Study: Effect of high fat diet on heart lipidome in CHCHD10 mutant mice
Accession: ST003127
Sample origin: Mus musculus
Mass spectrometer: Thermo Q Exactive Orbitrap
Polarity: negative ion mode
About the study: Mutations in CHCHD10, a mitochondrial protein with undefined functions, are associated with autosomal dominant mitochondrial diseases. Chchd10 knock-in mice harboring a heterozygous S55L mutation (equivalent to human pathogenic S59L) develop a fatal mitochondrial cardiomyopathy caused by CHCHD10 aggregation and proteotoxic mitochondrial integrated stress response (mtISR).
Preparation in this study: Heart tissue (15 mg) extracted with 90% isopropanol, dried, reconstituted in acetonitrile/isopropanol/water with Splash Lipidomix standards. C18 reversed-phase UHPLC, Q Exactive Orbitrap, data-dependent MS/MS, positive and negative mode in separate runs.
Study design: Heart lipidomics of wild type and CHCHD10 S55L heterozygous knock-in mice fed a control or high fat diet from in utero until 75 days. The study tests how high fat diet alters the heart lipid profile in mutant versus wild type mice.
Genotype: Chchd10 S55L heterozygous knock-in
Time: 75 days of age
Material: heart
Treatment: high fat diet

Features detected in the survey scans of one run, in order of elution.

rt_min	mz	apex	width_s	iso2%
17.50	923.5853	2.3e5	7	-
17.50	768.5580	1.9e5	11	-
17.50	571.4688	1.8e5	14	-
17.50	972.5376	1.5e5	8	-
17.50	848.5800	1.2e5	9	-
17.50	1023.5393	9.9e4	7	-
17.50	871.5820	7.7e4	10	-
17.50	265.1474	5.3e4	25	-
17.52	818.5828	1.4e5	10	-
17.52	1291.7452	1.2e5	7	-
17.52	807.5177	1.2e5	9	-
17.52	847.5692	7.1e4	7	-
17.52	856.5605	6.4e4	7	-
17.54	842.5244	1.5e5	7	-
17.54	908.5635	1.5e5	6	-
17.54	856.5104	1.4e5	8	-
17.54	233.1541	9.4e4	25	-
17.54	945.5174	9.3e4	10	-
17.54	561.4881	8.7e4	5	-
17.54	821.5518	7.3e4	20	-
17.56	1480.0397	3.1e5	8	-
17.56	904.5686	2.8e5	9	-
17.56	777.5015	2.3e5	5	-
17.56	799.4843	1.7e5	5	-
17.56	236.1050	1.4e5	8	-
17.56	798.4694	1.4e5	5	-
17.56	844.4645	1.1e5	5	-
17.56	1558.1019	1.1e5	10	-
17.56	1026.2557	1.1e5	5	-
17.56	857.5640	9.7e4	8	-
17.56	294.1788	7.9e4	44	-
17.58	801.5669	3.6e5	13	-
17.58	855.5580	2.4e5	8	-
17.58	1499.0899	2.1e5	8	-
17.58	1540.0909	1.3e5	9	-
17.58	793.5492	1.2e5	6	-
17.58	633.5057	1.0e5	6	-
17.58	1025.2539	1.0e5	5	-
17.60	1430.0225	6.1e5	7	53
17.60	866.5924	5.9e5	11	-
17.60	1538.0922	2.7e5	8	-
17.60	1486.0149	2.3e5	8	-
17.60	1484.0043	2.3e5	5	-
17.60	812.4848	1.4e5	7	-
17.60	632.8853	1.2e5	6	-
17.60	481.3323	5.6e4	16	-
17.61	880.5690	4.2e5	11	-
17.61	844.4922	2.4e5	3	-
17.61	297.1525	1.8e5	13	-
17.61	1504.0692	1.6e5	7	-
17.61	1261.8045	1.5e5	7	-
17.61	279.2323	5.7e4	15	-
17.63	830.4760	2.9e5	15	-
17.63	736.5512	2.5e5	10	-
17.63	1165.9878	2.0e5	24	-
17.65	933.4464	3.2e5	9	-
17.65	787.5964	2.6e5	14	-
17.65	788.5995	2.1e5	8	-
17.65	791.5917	1.5e5	9	-
17.67	231.9314	4.2e5	45	-
17.67	1517.0142	3.3e5	6	-
17.67	1565.9606	2.9e5	77	-
17.67	1249.7776	2.9e5	11	-
17.67	876.4712	2.8e5	15	-
17.67	747.4260	2.5e5	10	-
17.67	1539.0773	2.4e5	10	-
17.67	1532.0958	2.4e5	16	-
17.67	473.2822	1.9e5	11	-
17.67	894.4421	1.5e5	11	-
17.67	327.2325	8.1e4	14	-
17.67	232.3651	6.9e4	10	-
17.67	232.3700	6.8e4	10	-
17.67	209.1389	5.2e4	11	-
17.69	1512.0375	6.2e5	13	-
17.69	325.1840	5.2e5	34	-
17.69	311.1685	4.3e5	75	-
17.69	858.5259	4.1e5	16	-
17.69	1259.7979	4.0e5	13	-
17.69	1510.0234	3.6e5	9	-
17.69	339.1995	3.6e5	46	-
17.69	1578.0724	3.1e5	9	-
17.69	1524.0433	3.1e5	7	-
17.69	933.5983	2.7e5	10	-
17.69	1560.0614	2.7e5	7	-
17.69	881.5725	2.6e5	13	-
17.69	570.4655	2.6e5	10	-
17.69	694.9942	2.5e5	23	-
17.69	1506.0558	2.2e5	8	-
17.69	891.4430	2.2e5	7	-
17.69	1552.0573	2.2e5	6	-
17.69	803.5197	1.9e5	11	-
17.69	846.4369	1.8e5	13	-
17.69	1540.0605	7.5e4	6	-
17.71	293.1757	4.9e5	65	-
17.71	882.4871	2.2e5	15	-
17.71	602.8908	1.9e5	9	-
17.71	927.4583	1.6e5	9	-
17.73	779.5375	1.6e5	8	-
17.75	1587.0770	2.6e5	9	-
17.75	859.5284	2.6e5	8	-
